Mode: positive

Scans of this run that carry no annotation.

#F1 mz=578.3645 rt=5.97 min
{"mzs": [89.0610,133.0898,161.1297,166.0878,168.1062,193.9837,235.1294,252.1257,291.1586,304.9402,359.0068,359.0970,362.9851,391.2496,401.2292,416.2781,453.2972,480.1147,485.2748,504.3069,509.6710,536.6153,553.1353,555.2823,565.3135,567.3809,574.1370,575.3580,575.8697,576.3444,578.3604], "intensities": [7,5,6,7,9,6,4,4,5,5,6,4,6,5,5,5,6,5,5,5,8,8,5,6,8,6,5,10,6,12,100]}

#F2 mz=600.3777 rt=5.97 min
{"mzs": [107.0462,117.0966,158.1111,165.0162,177.1144,199.1251,219.0294,222.1441,225.0456,243.1312,243.1822,282.9195,287.1745,294.2128,349.1898,383.2528,411.1276,413.0896,432.7072,436.1292,478.1622,488.3294,525.1384,542.4388,547.3249,558.0140,559.2471,567.3975,574.2509,580.3956,589.3687,597.3640,597.8591,597.9042,598.7005,600.3787], "intensities": [9,8,8,7,11,7,14,7,7,9,12,10,17,7,7,7,7,10,7,7,8,10,7,7,8,7,7,10,11,8,10,13,7,19,15,100]}

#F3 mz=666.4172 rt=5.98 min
{"mzs": [113.1311,133.0831,177.1110,199.1444,209.1353,210.1005,212.1313,223.1346,238.9269,240.0816,242.2621,247.8911,252.9629,265.1689,297.1800,314.8432,333.1811,337.2859,385.1796,421.2462,452.2021,467.2407,527.8047,537.1336,555.2265,597.1970,605.2488,633.4543,655.0626,655.9285,656.4172,663.2596,663.4001,663.9317,664.4347,666.4160], "intensities": [9,15,18,7,11,6,8,7,6,6,7,8,7,6,7,6,8,6,6,8,6,6,7,8,9,7,8,7,12,6,8,6,17,17,9,100]}

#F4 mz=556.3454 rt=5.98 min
{"mzs": [99.1160,123.0964,147.0741,155.0938,171.1154,176.9517,177.1075,195.1200,207.0149,214.0813,214.9935,227.1225,241.1331,301.2745,309.1276,318.9986,322.2401,350.9975,354.2047,361.1091,367.2648,381.2264,427.2665,453.7586,465.0049,465.2677,472.2867,473.2457,480.1026,532.0242,533.4957,538.3804,539.3609,553.8471,554.6534,556.3518], "intensities": [7,6,9,9,6,6,9,9,6,9,7,6,8,6,6,6,7,7,9,8,12,10,6,6,9,6,8,7,7,7,9,10,7,13,6,100]}

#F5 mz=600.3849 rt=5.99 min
{"mzs": [105.0146,117.0908,125.0223,133.0839,159.0828,173.1175,175.1384,177.1156,181.0187,181.0826,216.8988,249.0380,275.1344,294.0419,316.2138,325.2426,339.2892,351.2487,370.2763,375.2691,391.2253,397.2443,403.1391,410.1465,428.7434,437.2799,442.8782,481.2593,487.3161,505.8044,527.8164,577.5630,597.3499,597.8929,598.4286,598.6968], "intensities": [36,36,41,97,53,42,54,86,42,36,42,36,39,47,51,49,39,39,44,59,54,41,39,59,54,53,36,56,51,44,49,49,100,80,44,66]}

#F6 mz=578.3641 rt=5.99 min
{"mzs": [77.0183,124.0804,133.0893,177.1123,188.1003,189.1110,208.0856,227.1831,257.2554,276.1971,294.1448,294.2095,295.0199,305.1591,307.1070,335.1882,351.2400,353.2302,355.2986,385.1705,391.2662,415.1826,433.1915,457.9508,467.2137,491.2332,503.3355,507.7762,529.1024,533.2124,536.1071,555.2609,560.4420,566.5826,576.3853,578.3666], "intensities": [6,9,6,6,6,8,6,6,7,8,5,9,6,8,6,7,7,5,5,8,5,5,6,9,7,7,5,5,5,6,6,6,5,5,5,100]}

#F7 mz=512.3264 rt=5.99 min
{"mzs": [89.0518,133.0826,153.1238,156.0124,162.0825,168.1179,177.1153,205.1216,229.0754,243.1374,254.1343,257.2532,282.1744,307.0174,309.1105,313.1364,329.1874,336.9482,370.2372,385.1805,389.0266,393.1920,413.1810,420.2517,426.8473,438.2195,452.2081,453.3299,456.2070,464.0147,472.1736,489.2122,490.2356,510.2017,512.3242], "intensities": [8,10,8,8,7,8,12,6,6,11,11,9,8,8,12,8,11,7,8,11,9,7,10,6,9,9,9,8,9,7,7,6,8,9,100]}

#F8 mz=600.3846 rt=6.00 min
{"mzs": [83.0843,113.1306,133.0862,155.0971,169.1938,185.1093,197.0841,199.1263,221.1404,243.1493,275.0102,275.1477,292.1684,337.2067,354.2146,373.2355,382.2608,383.0737,391.2127,405.2224,407.1151,461.2316,498.0473,504.1125,521.1547,533.0805,567.8799,575.1030,577.6656,584.5372,596.7168,597.3891,597.9081,598.0618,598.4026,600.3783], "intensities": [5,13,11,5,11,7,6,11,12,6,6,5,7,7,6,6,6,7,6,5,5,5,8,5,6,6,6,9,5,6,6,9,14,7,15,100]}

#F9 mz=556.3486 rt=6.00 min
{"mzs": [133.0841,134.0863,153.0792,177.1096,209.9804,217.1010,222.0404,226.9541,227.0575,227.1214,254.0748,258.9858,264.2071,276.1456,277.0995,280.0569,303.2375,381.6660,383.0977,389.0922,405.0611,417.2481,430.2034,435.1868,439.2373,448.1618,505.7637,513.8242,522.3595,529.2947,537.1725,537.3462,545.3710,553.8844,554.6550,556.3536], "intensities": [12,10,8,10,10,9,11,10,9,9,10,10,8,8,10,9,8,9,10,8,10,8,8,8,17,12,12,8,11,14,9,12,13,8,16,100]}

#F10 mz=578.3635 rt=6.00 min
{"mzs": [80.0569,95.0490,113.0400,123.0391,130.8870,133.0866,177.1052,196.0249,227.0584,280.1071,284.1783,309.2040,335.1764,415.1794,433.1861,450.1396,452.9981,476.3478,477.7641,483.2726,487.1846,498.2134,503.6746,507.0531,523.0766,536.1946,541.3448,546.1649,547.2678,550.8081,554.3079,568.3932,575.3491,575.8779,575.9172,578.3615], "intensities": [9,6,6,6,5,9,5,8,8,8,7,6,6,5,7,6,6,7,6,6,6,6,7,6,7,6,7,5,6,6,6,7,14,9,7,100]}

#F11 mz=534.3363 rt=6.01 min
{"mzs": [89.0666,111.0717,111.1121,133.0904,155.0935,177.1126,188.0988,267.0053,272.1991,277.0903,279.1592,280.1657,286.1050,290.9254,291.2766,324.1441,383.6603,391.3233,394.1839,395.1057,395.2542,397.2377,405.1898,428.8369,479.0476,487.2098,488.1147,496.3090,498.4562,500.7414,501.3119,523.8445,531.3378,531.3668,532.3222,534.3385], "intensities": [8,8,10,9,12,23,9,7,8,7,7,8,12,7,7,16,6,7,10,7,6,10,6,6,6,7,12,12,7,6,8,6,10,9,7,100]}

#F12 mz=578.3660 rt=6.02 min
{"mzs": [89.0580,96.0873,111.0731,177.1113,182.0618,194.9249,199.1318,202.0699,205.0373,221.1370,223.0897,242.2802,246.9914,305.1417,316.1564,354.2147,367.2365,396.0278,408.0939,425.2066,449.1558,450.4749,453.1350,459.7743,515.3176,530.6182,532.6705,538.3199,555.0060,561.3146,562.8413,575.3118,575.3585,575.8822,576.4120,578.3665], "intensities": [8,7,6,6,10,5,6,5,5,18,10,6,5,5,5,6,6,6,8,6,6,5,6,5,5,6,6,6,7,5,6,10,11,10,7,100]}
